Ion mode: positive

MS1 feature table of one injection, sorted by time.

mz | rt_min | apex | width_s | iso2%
700.303 | 16.30 | 7.5e1 | 6 | -
715.214 | 16.30 | 7.4e1 | 4 | -
726.303 | 16.30 | 7.1e1 | 5 | -
742.298 | 16.30 | 7.0e1 | 6 | -
751.175 | 16.30 | 7.0e1 | 3 | -
719.298 | 16.30 | 6.8e1 | 6 | -
614.252 | 16.30 | 5.4e1 | 4 | -
731.294 | 16.30 | 4.5e1 | 3 | -
1243.574 | 16.30 | 4.4e1 | 3 | -
1212.580 | 16.31 | 1.6e2 | 7 | -
698.326 | 16.31 | 1.6e2 | 6 | -
710.300 | 16.31 | 1.5e2 | 6 | -
881.627 | 16.31 | 1.5e2 | 7 | -
1230.578 | 16.31 | 1.4e2 | 7 | -
714.311 | 16.31 | 1.3e2 | 6 | -
682.320 | 16.31 | 1.1e2 | 4 | -
1227.570 | 16.31 | 8.3e1 | 7 | -
729.293 | 16.31 | 7.8e1 | 7 | -
897.597 | 16.31 | 7.5e1 | 5 | -
730.302 | 16.31 | 7.0e1 | 4 | -
1244.573 | 16.31 | 6.2e1 | 4 | -
1211.605 | 16.31 | 4.5e1 | 4 | -
713.293 | 16.32 | 1.9e2 | 7 | -
687.281 | 16.32 | 1.8e2 | 9 | -
711.295 | 16.32 | 1.1e2 | 5 | -
605.552 | 16.32 | 9.4e1 | 6 | -
721.284 | 16.32 | 8.7e1 | 5 | -
730.312 | 16.32 | 5.6e1 | 4 | -
724.296 | 16.32 | 5.1e1 | 7 | -
273.131 | 16.32 | 4.4e1 | 5 | -
705.284 | 16.33 | 2.0e2 | 8 | -
666.325 | 16.33 | 1.6e2 | 6 | -
717.290 | 16.33 | 1.2e2 | 7 | -
741.289 | 16.33 | 1.1e2 | 6 | -
605.634 | 16.33 | 9.0e1 | 4 | -
882.624 | 16.33 | 7.4e1 | 7 | -
612.947 | 16.33 | 7.2e1 | 4 | -
650.289 | 16.33 | 5.3e1 | 8 | -
676.296 | 16.33 | 4.3e1 | 7 | -
685.293 | 16.34 | 1.9e2 | 9 | -
625.296 | 16.34 | 1.8e2 | 8 | -
703.287 | 16.34 | 1.1e2 | 9 | -
723.282 | 16.34 | 5.7e1 | 7 | -
627.281 | 16.34 | 5.4e1 | 5 | -
283.148 | 16.34 | 5.3e1 | 7 | -
273.128 | 16.34 | 5.2e1 | 6 | -
1243.561 | 16.34 | 4.5e1 | 3 | -
898.602 | 16.34 | 4.4e1 | 5 | -
319.641 | 16.34 | 4.3e1 | 7 | -
853.574 | 16.35 | 8.6e1 | 3 | -
626.284 | 16.35 | 6.9e1 | 5 | -
740.301 | 16.35 | 5.1e1 | 5 | -
837.599 | 16.35 | 1.5e2 | 7 | -
876.671 | 16.36 | 1.8e2 | 5 | 24
837.592 | 16.36 | 1.6e2 | 5 | -
719.284 | 16.36 | 4.4e1 | 4 | -
607.679 | 16.36 | 4.1e1 | 8 | -
933.556 | 16.37 | 8.9e1 | 7 | -
567.441 | 16.37 | 8.0e1 | 5 | -
947.525 | 16.38 | 1.4e2 | 6 | 32
335.261 | 16.38 | 1.0e2 | 3 | -
501.360 | 16.38 | 6.9e1 | 6 | -
900.540 | 16.39 | 9.0e1 | 6 | -
541.394 | 16.39 | 8.0e1 | 5 | 25
307.227 | 16.39 | 7.8e1 | 5 | -
905.503 | 16.39 | 6.8e1 | 5 | -
716.579 | 16.40 | 9.7e1 | 5 | 21
554.514 | 16.40 | 6.3e1 | 3 | -
905.490 | 16.40 | 6.0e1 | 5 | -
461.323 | 16.40 | 5.3e1 | 5 | -
865.476 | 16.40 | 5.0e1 | 4 | -
604.269 | 16.40 | 4.8e1 | 5 | -
934.547 | 16.40 | 4.0e1 | 5 | -
793.572 | 16.41 | 1.8e2 | 7 | 18
716.573 | 16.41 | 1.1e2 | 9 | 18
809.550 | 16.41 | 8.5e1 | 8 | -
860.506 | 16.41 | 8.1e1 | 4 | -
820.485 | 16.41 | 5.8e1 | 4 | -
825.437 | 16.41 | 5.7e1 | 6 | -
865.462 | 16.41 | 5.2e1 | 4 | -
108.908 | 16.41 | 8.9e1 | 37 | -
190.960 | 16.41 | 4.4e1 | 16 | -
295.262 | 16.44 | 1.0e2 | 3 | -
947.516 | 16.44 | 6.6e1 | 3 | -
391.284 | 16.44 | 4.2e1 | 9 | -
745.595 | 16.45 | 1.7e2 | 7 | -
765.514 | 16.45 | 8.0e1 | 6 | -
750.551 | 16.45 | 7.3e1 | 5 | -
727.528 | 16.45 | 4.5e1 | 5 | -
311.258 | 16.45 | 4.2e1 | 3 | -
597.494 | 16.46 | 9.4e1 | 7 | -
721.487 | 16.46 | 7.4e1 | 5 | -
731.484 | 16.46 | 4.1e1 | 2 | -
672.276 | 16.46 | 4.1e1 | 6 | -
808.571 | 16.46 | 6.4e1 | 5 | -
705.515 | 16.47 | 1.2e2 | 6 | -
706.530 | 16.47 | 5.1e1 | 6 | -
106.908 | 16.48 | 9.9e1 | 36 | -
677.469 | 16.50 | 5.8e1 | 6 | -
142.100 | 16.50 | 4.0e1 | 9 | -
